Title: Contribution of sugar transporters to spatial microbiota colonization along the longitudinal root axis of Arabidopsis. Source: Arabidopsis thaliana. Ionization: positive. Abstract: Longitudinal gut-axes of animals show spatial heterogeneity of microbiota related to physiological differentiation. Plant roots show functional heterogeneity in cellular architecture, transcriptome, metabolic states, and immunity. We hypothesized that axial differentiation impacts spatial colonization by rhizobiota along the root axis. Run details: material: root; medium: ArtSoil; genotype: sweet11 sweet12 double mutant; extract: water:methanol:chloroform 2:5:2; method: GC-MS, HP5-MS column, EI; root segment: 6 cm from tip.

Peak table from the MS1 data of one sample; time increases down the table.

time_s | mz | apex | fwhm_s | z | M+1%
433 | 111.0 | 2.8e3 | 2 | - | -
435 | 105.0 | 1.9e3 | 3 | - | -
436 | 138.0 | 2.1e3 | 1 | - | -
436 | 137.0 | 4.1e3 | 1 | - | -
437 | 188.0 | 1.8e3 | 1 | - | -
437 | 165.0 | 2.4e3 | 2 | - | -
437 | 355.0 | 1.2e4 | 1 | 1 | 37
437 | 267.0 | 9.2e3 | 1 | - | -
437 | 267.9 | 3.0e3 | 1 | - | -
437 | 268.9 | 1.9e3 | 1 | 1 | 26
437 | 185.0 | 2.3e3 | 5 | - | -
437 | 221.0 | 2.3e3 | 1 | 1 | 24
438 | 152.0 | 3.7e3 | 2 | 1 | 19
439 | 71.0 | 2.0e3 | 2 | - | -
441 | 116.0 | 1.8e3 | 3 | - | -
442 | 114.0 | 2.2e3 | 2 | - | -
442 | 115.0 | 7.5e3 | 1 | - | -
442 | 249.0 | 1.8e3 | 2 | 1 | 28
442 | 201.0 | 2.1e3 | 2 | - | -
443 | 132.0 | 4.5e3 | 2 | - | -
443 | 145.0 | 1.9e3 | 2 | - | -
443 | 117.0 | 9.6e3 | 2 | - | -
444 | 129.0 | 3.4e3 | 2 | - | -
445 | 128.0 | 4.4e3 | 2 | - | -
445 | 355.0 | 9.7e3 | 1 | 1 | 37
445 | 267.0 | 9.0e3 | 1 | 1 | 26
446 | 158.9 | 1.9e3 | 2 | - | -
446 | 188.1 | 1.5e4 | 1 | 1 | 19
446 | 216.1 | 1.3e4 | 1 | 1 | 26
446 | 133.0 | 5.8e3 | 2 | - | -
446 | 114.1 | 5.8e3 | 2 | - | -
446 | 231.1 | 2.8e3 | 1 | 1 | 27
446 | 115.0 | 2.2e3 | 2 | - | -
446 | 179.0 | 2.1e3 | 2 | - | -
446 | 87.0 | 1.6e3 | 2 | - | -
447 | 86.1 | 2.5e3 | 2 | - | -
447 | 116.0 | 1.8e3 | 2 | - | -
447 | 102.0 | 2.6e3 | 2 | - | -
447 | 146.1 | 3.8e3 | 3 | - | -
448 | 106.0 | 2.9e3 | 2 | - | -
